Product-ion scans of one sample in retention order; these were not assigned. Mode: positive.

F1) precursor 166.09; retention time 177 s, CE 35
strong (>30%): 120.04
weak (<5%): 149.00

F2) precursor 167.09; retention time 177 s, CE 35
strong (>30%): 121.13
medium (5-30%): 120.10
weak (<5%): 150.01

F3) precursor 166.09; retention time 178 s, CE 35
strong (>30%): 120.00
weak (<5%): 149.02

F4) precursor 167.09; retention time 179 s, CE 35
strong (>30%): 121.06
medium (5-30%): 120.34 150.11

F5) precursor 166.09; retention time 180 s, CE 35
strong (>30%): 120.04
weak (<5%): 148.94

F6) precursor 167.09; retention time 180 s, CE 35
strong (>30%): 121.07
medium (5-30%): 120.16 150.05

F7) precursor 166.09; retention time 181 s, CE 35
strong (>30%): 120.01
weak (<5%): 149.09

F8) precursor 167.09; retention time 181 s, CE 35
strong (>30%): 121.03
medium (5-30%): 120.15
weak (<5%): 149.99

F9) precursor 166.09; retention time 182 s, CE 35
strong (>30%): 120.03
weak (<5%): 148.99

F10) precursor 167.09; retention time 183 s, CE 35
strong (>30%): 121.08
medium (5-30%): 120.14
weak (<5%): 150.00

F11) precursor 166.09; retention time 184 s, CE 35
strong (>30%): 120.03
weak (<5%): 149.06

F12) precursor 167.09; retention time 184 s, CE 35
strong (>30%): 121.06
medium (5-30%): 120.11
weak (<5%): 150.02

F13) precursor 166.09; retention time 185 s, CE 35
strong (>30%): 120.05
weak (<5%): 149.06

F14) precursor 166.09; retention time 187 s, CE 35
strong (>30%): 120.06
weak (<5%): 149.09

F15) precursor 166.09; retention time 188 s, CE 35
strong (>30%): 120.07
weak (<5%): 149.05

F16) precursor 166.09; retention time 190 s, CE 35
strong (>30%): 120.02
weak (<5%): 149.00

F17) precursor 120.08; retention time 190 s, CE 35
strong (>30%): 93.03 103.01
medium (5-30%): 91.13
weak (<5%): 79.06

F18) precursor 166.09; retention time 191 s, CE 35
strong (>30%): 120.06
weak (<5%): 148.98

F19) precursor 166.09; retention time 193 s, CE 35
strong (>30%): 120.03
weak (<5%): 149.05

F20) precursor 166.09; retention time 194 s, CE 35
strong (>30%): 120.01
weak (<5%): 148.99

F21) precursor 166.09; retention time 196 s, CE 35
strong (>30%): 120.01
weak (<5%): 149.02

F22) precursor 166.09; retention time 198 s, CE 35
strong (>30%): 120.04
weak (<5%): 149.02

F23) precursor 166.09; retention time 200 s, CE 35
strong (>30%): 120.06
weak (<5%): 149.02

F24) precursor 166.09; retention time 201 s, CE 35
strong (>30%): 120.19
weak (<5%): 149.07

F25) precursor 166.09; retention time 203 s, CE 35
strong (>30%): 120.04
weak (<5%): 149.03

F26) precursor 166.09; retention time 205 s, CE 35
strong (>30%): 120.10
weak (<5%): 148.97

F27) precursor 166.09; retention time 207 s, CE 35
strong (>30%): 120.11
weak (<5%): 149.06

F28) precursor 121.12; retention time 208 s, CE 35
strong (>30%): 62.05 88.15 100.93 103.97 105.14 110.06 112.62
medium (5-30%): 60.86 72.93 74.07 78.92 80.15 92.89 94.11 95.69 102.06 107.17 113.27
weak (<5%): 56.97 82.02 84.02 98.30 106.12 121.30

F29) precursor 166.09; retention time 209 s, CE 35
strong (>30%): 120.03
weak (<5%): 149.00

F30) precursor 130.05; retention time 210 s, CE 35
strong (>30%): 83.95
weak (<5%): 101.98

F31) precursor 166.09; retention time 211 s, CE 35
strong (>30%): 120.05
weak (<5%): 149.00

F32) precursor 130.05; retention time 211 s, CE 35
strong (>30%): 83.99
weak (<5%): 102.11

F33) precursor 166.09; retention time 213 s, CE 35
strong (>30%): 120.06
medium (5-30%): 148.99

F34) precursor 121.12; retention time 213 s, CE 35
strong (>30%): 101.13 104.01 105.09 110.06
medium (5-30%): 61.13 62.12 76.06 79.01 79.92 88.13 89.32 91.93 94.15 98.50 102.05 103.18 112.80 113.52 118.78
weak (<5%): 74.26 85.49 90.21 96.04 96.97 99.99

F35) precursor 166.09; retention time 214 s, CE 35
strong (>30%): 120.10
weak (<5%): 149.02

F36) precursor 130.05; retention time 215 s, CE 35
strong (>30%): 83.99
weak (<5%): 101.94

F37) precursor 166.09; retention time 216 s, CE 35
strong (>30%): 120.03
weak (<5%): 148.98

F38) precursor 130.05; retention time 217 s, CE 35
strong (>30%): 83.95
weak (<5%): 102.03

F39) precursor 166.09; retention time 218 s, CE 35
strong (>30%): 120.09
weak (<5%): 149.10

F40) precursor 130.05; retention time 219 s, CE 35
strong (>30%): 83.94
weak (<5%): 102.06

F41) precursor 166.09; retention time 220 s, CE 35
strong (>30%): 120.05
weak (<5%): 148.97

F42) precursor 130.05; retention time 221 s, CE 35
strong (>30%): 83.98
weak (<5%): 102.03

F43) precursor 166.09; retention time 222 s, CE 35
strong (>30%): 120.04
weak (<5%): 148.95

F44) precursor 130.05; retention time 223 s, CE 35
strong (>30%): 83.98
weak (<5%): 101.99 111.99

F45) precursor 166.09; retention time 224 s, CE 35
strong (>30%): 120.08
weak (<5%): 149.08

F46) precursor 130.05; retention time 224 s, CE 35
strong (>30%): 83.99
weak (<5%): 101.95

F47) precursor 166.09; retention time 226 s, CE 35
strong (>30%): 120.01
weak (<5%): 149.00

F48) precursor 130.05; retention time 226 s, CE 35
strong (>30%): 83.96
weak (<5%): 102.09

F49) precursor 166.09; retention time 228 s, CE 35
strong (>30%): 120.03
weak (<5%): 149.09

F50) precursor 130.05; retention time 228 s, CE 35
strong (>30%): 84.00
weak (<5%): 102.02 112.01

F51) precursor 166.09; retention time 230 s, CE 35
strong (>30%): 120.00
weak (<5%): 149.07

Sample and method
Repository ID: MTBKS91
